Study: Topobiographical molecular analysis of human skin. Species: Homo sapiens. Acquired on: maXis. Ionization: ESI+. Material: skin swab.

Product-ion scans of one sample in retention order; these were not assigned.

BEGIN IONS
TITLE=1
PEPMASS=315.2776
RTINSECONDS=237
95.0851 8
139.9836 9
149.0599 52
150.0643 8
151.0645 8
151.1159 8
212.1999 100
213.2058 33
223.1696 10
270.0096 9
END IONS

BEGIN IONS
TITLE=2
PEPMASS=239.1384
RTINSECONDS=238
105.0336 34
106.0386 4
109.1016 2
123.1200 2
163.0755 100
164.0785 20
END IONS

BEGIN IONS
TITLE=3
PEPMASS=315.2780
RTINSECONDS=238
105.0341 4
125.0601 4
149.0613 12
150.0641 4
212.2007 100
213.2032 28
231.1006 3
234.9672 4
285.0821 4
297.1270 4
END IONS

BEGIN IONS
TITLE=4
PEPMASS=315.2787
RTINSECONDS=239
105.0344 13
149.0605 49
150.0643 11
153.0848 7
163.0850 7
209.1236 7
212.1996 100
213.2006 18
275.9617 7
297.1304 7
END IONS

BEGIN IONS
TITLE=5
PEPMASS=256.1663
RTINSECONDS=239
97.0669 4
105.0330 25
106.0339 7
117.0929 5
121.1015 11
139.1138 6
163.0756 100
164.0790 15
194.9868 4
235.2446 4
END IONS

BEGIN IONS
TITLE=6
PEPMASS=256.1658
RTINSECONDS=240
105.0337 20
107.0861 3
111.1159 3
145.1266 3
163.0758 100
164.0793 11
233.2151 3
239.1283 6
240.1386 5
249.1042 3
END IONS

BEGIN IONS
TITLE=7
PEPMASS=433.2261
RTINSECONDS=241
101.0580 24
111.0447 29
113.0598 28
127.0737 30
151.1086 16
155.0700 100
173.0849 24
217.1082 37
227.1296 24
389.1806 67
END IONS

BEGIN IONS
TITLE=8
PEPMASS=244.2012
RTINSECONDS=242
121.1024 17
163.1451 10
180.1761 27
191.1379 13
198.1860 9
208.1692 28
209.1582 10
226.1803 100
227.1810 17
228.1915 9
END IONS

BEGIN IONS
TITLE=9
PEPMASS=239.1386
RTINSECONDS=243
105.0338 44
106.0365 7
109.1022 2
117.0913 15
125.1335 3
163.0755 100
164.0787 13
197.0996 3
219.1501 4
223.1428 2
END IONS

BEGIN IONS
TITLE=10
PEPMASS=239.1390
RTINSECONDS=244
105.0339 19
106.0373 4
117.0908 10
123.0446 3
163.0757 100
164.0799 12
END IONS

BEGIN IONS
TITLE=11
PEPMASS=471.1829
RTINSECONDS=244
133.0936 76
186.1443 74
233.0783 100
233.1180 65
261.1089 68
262.1118 62
299.2210 62
403.0881 68
416.1234 65
455.2242 68
END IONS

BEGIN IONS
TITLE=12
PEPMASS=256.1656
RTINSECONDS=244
103.0742 7
105.0326 36
112.0904 4
117.0906 16
135.1151 6
145.1236 6
163.0752 100
164.0796 14
187.1665 6
197.0717 4
END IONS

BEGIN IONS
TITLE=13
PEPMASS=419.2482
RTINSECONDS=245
171.1037 11
201.1118 12
213.1121 27
227.1272 39
231.1209 42
245.1396 34
383.2061 29
401.2156 100
402.2194 27
417.2637 14
END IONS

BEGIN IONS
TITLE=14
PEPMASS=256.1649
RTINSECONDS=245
105.0331 21
117.0893 19
123.1090 4
147.0836 4
153.1284 5
163.0756 100
164.0790 10
173.1530 5
201.1902 7
239.1265 7
END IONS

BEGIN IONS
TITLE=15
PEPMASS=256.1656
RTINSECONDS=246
103.0759 5
105.0334 30
117.0908 12
123.0470 3
163.0757 100
164.0785 11
167.1406 3
239.1304 6
240.1320 2
END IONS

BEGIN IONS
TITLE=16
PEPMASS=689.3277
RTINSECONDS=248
177.1075 93
302.1585 100
330.1098 100
345.1989 83
383.2176 90
398.2372 83
435.2639 93
485.7033 97
542.6337 86
687.4454 93
END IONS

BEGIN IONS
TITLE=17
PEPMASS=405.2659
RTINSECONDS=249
153.1094 8
172.1055 10
217.1436 19
227.1271 26
245.1401 24
293.2091 11
369.2273 34
370.2336 11
387.2381 100
388.2399 47
END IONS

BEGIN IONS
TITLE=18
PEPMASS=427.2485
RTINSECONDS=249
131.0010 30
183.1430 30
196.0710 30
209.1150 32
298.1766 33
345.9288 32
378.6543 32
393.2314 32
425.2114 51
425.2490 100
END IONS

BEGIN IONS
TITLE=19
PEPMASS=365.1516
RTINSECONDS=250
109.0653 66
139.0724 69
147.0402 57
149.9888 66
218.0932 63
227.9950 66
261.1548 57
285.2835 100
295.1563 60
327.1652 63
END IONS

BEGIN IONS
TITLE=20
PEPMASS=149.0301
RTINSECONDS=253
105.0329 16
121.0278 100
122.0305 12
133.0616 15
138.9599 14
147.0209 17
END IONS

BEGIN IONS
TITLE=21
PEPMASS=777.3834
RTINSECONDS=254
100.0572 93
105.0683 80
206.1299 100
357.2277 80
390.1570 80
409.7497 80
421.2672 97
531.6533 80
547.2981 80
775.3162 90
END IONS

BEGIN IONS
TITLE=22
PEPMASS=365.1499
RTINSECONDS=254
105.0316 65
119.0864 71
155.1058 74
192.9654 74
218.0785 65
243.0952 100
295.2041 56
321.1587 56
329.1727 47
345.1490 85
END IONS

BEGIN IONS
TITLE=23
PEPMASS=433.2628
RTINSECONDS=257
125.0937 14
189.1127 13
227.1266 37
228.1281 15
245.1381 100
246.1413 15
397.2197 22
415.2326 56
416.2431 25
433.2672 8
END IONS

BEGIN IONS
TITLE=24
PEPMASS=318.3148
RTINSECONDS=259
95.0851 91
115.0397 96
116.0505 100
147.0330 91
149.0612 96
150.0736 96
159.1158 91
177.0864 91
273.1518 96
299.1560 100
END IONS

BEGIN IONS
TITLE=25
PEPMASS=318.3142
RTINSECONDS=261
105.0316 100
122.0788 83
136.1107 87
150.0692 83
187.0950 83
202.1219 100
279.2278 87
285.1056 91
299.1593 91
301.1985 87
END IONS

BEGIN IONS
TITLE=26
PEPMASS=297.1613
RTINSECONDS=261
95.0845 15
98.1039 8
107.0500 45
133.0632 11
239.2375 18
257.2469 100
258.2526 15
275.2606 27
295.0777 8
297.1647 8
END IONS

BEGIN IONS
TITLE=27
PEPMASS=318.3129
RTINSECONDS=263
140.0659 100
141.0890 92
149.0627 96
178.0612 88
215.0591 88
221.1515 83
263.1991 88
289.1787 100
293.1206 83
299.0836 96
END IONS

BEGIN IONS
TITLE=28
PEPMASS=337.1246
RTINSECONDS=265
177.0942 83
195.0951 79
257.2498 88
295.0436 100
301.1364 79
314.7104 79
319.2257 75
335.1813 63
335.2174 63
END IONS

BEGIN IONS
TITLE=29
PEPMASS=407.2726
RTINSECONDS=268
92.0619 47
113.9632 49
121.0406 100
139.0451 64
223.1428 49
261.1902 49
272.0750 47
318.1728 47
330.0881 53
405.2267 62
END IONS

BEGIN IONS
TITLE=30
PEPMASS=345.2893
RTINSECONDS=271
105.0345 5
116.0547 3
157.0832 3
163.0754 19
164.0827 4
177.0941 3
209.1350 3
226.2157 100
227.2194 17
271.1181 3
END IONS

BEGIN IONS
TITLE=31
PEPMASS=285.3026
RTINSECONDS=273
103.0738 13
117.0872 10
139.1122 11
177.1619 13
184.1802 17
201.1789 9
223.2012 9
240.2318 100
241.2346 28
261.2318 9
END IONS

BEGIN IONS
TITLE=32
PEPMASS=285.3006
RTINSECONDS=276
97.1011 24
106.0877 44
121.0988 24
126.0961 21
187.1412 22
211.0918 23
240.2329 100
247.2418 28
248.1792 25
279.0118 25
END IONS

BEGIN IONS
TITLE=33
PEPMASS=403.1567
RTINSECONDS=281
183.0318 100
186.0198 30
211.0219 37
231.0611 33
244.0718 30
303.0821 31
330.0756 37
357.0574 39
365.1019 36
386.9280 31
END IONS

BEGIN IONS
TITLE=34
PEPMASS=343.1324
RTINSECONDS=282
105.0320 61
163.0748 100
164.0793 19
201.0515 22
240.2311 29
268.0313 21
270.0569 19
285.0716 21
310.0790 17
315.1903 18
END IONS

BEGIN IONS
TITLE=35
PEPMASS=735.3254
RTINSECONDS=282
105.0692 56
107.0503 50
213.1101 52
276.1567 52
327.1365 54
539.3228 63
547.2192 52
549.0159 60
691.2928 100
699.3505 50
END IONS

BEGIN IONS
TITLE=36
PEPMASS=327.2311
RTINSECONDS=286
97.0998 11
175.1159 7
215.2020 8
263.2023 9
267.2690 27
273.1878 9
285.2795 100
286.2842 8
291.1919 10
303.2882 28
END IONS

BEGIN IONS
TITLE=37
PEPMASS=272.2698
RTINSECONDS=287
97.9897 10
104.0842 11
118.0012 11
224.2338 18
229.2176 12
236.2387 14
237.2375 32
254.2486 100
255.2495 15
257.2485 19
END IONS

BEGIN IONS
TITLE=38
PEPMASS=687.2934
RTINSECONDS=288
99.0811 43
109.0300 61
125.0957 100
162.1064 49
332.8934 43
345.1821 47
499.3029 43
545.6991 47
601.3716 45
651.3667 45
END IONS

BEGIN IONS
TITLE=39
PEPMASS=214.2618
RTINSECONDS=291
139.0747 73
149.9384 53
158.9000 80
159.1181 70
173.0824 77
179.0974 100
181.0503 67
195.1395 73
212.1938 70
END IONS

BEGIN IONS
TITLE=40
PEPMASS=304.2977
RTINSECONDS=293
105.0316 19
183.1349 18
213.1013 24
215.2049 19
238.2540 20
256.8928 21
268.2620 100
285.2911 29
286.2736 65
287.2746 20
END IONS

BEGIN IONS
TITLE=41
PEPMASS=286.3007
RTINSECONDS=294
101.0600 93
103.0729 96
117.0931 100
125.1313 86
131.1048 82
135.1165 86
180.9273 93
193.1174 79
267.1860 82
269.1348 96
END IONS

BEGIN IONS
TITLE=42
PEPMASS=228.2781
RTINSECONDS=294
114.9679 51
127.1117 81
142.9679 49
162.0052 49
163.9410 100
181.9503 51
184.1668 51
185.1394 51
186.9536 79
213.0548 60
END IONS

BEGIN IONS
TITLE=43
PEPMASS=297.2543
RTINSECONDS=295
95.0870 9
108.0895 8
145.1226 8
153.0897 10
212.2402 10
239.2393 18
257.2449 100
275.2590 21
276.1202 13
279.2319 13
END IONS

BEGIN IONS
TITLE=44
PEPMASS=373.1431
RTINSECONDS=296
111.0823 59
153.0922 51
183.0312 88
224.0793 47
268.0628 51
285.0363 88
298.0496 47
343.0852 63
358.1071 100
371.2758 73
END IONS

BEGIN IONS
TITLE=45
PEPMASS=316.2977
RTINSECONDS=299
105.0335 49
121.1024 17
149.0591 96
250.2494 31
254.2441 39
280.2630 87
281.2692 39
298.2724 100
300.2753 36
314.3390 23
END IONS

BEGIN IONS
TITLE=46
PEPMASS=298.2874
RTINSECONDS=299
123.1200 7
183.1007 8
239.2375 13
250.2505 9
257.2468 100
258.2489 15
275.2570 19
278.2188 8
280.2612 58
281.2700 11
END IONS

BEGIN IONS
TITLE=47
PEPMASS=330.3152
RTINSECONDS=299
149.0595 38
155.1061 9
157.0957 7
195.1062 8
211.2046 13
277.2496 9
292.2626 9
294.2798 100
295.2826 19
312.2885 9
END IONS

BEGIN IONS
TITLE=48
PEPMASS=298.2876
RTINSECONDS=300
95.0851 19
149.1354 13
163.0749 34
239.2373 35
257.2467 100
258.2521 20
259.2482 13
275.2582 21
280.2640 50
281.2678 19
END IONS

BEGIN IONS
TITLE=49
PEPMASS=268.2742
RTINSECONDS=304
95.0889 63
136.1176 55
137.1327 60
149.1330 60
182.0549 53
192.1488 53
203.1096 53
230.2189 57
238.2552 100
251.2047 55
END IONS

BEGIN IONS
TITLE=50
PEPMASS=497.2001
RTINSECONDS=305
144.9909 59
166.0896 59
171.1106 62
211.1005 68
231.1761 68
233.1239 62
261.1110 100
305.9823 62
324.1764 76
381.0838 62
END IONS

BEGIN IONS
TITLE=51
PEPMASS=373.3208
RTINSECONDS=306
95.0850 9
123.1156 8
131.0896 8
149.0625 8
226.1135 8
238.1564 9
254.2475 100
255.2469 17
266.2266 9
303.0887 8
END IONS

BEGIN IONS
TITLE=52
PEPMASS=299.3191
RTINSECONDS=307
109.0997 14
119.8810 13
131.0327 10
201.1873 16
239.2345 21
257.2474 100
258.2501 13
268.2625 18
275.2621 23
293.0626 11
END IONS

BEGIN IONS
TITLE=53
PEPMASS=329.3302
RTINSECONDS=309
125.0935 3
147.1228 3
149.0596 21
154.1345 3
187.0352 3
268.2639 100
269.2666 15
270.2683 7
285.2768 5
286.2818 7
END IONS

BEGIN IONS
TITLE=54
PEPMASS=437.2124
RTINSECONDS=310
121.0394 56
125.1313 33
147.1149 31
295.6790 33
315.3878 33
366.6570 36
371.1898 40
372.2313 34
411.6958 36
435.2835 100
END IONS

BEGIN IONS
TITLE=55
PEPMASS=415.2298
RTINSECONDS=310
91.0555 10
103.0544 8
111.0823 7
115.0591 7
119.0852 100
120.0894 24
129.0784 8
133.0638 14
135.0815 13
193.0759 9
END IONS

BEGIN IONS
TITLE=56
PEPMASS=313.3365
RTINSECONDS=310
105.0333 45
106.0344 46
127.0759 30
135.0758 30
149.0609 100
212.9214 30
237.1880 30
268.2660 39
294.2722 46
311.2532 35
END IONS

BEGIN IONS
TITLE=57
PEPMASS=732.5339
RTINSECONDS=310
264.2696 10
283.2824 10
300.2867 13
316.3243 21
317.3249 9
318.3000 100
319.3029 37
320.3055 10
437.1978 14
438.1964 17
END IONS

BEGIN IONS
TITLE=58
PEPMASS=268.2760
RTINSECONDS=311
111.9789 70
135.0781 100
137.1332 61
169.0532 70
214.0776 67
220.0913 64
224.0912 70
227.0814 73
236.0901 70
245.0947 73
END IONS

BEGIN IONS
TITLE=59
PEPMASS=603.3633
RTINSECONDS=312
227.1263 99
228.1294 34
397.2239 69
415.2318 100
416.2362 62
417.2394 20
567.3126 62
568.3234 21
585.3286 64
586.3239 26
END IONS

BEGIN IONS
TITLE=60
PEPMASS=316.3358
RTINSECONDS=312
105.0330 40
149.0594 100
151.1036 30
191.1415 37
223.1755 31
269.2641 39
282.2875 39
297.1494 32
300.2913 31
314.3133 51
END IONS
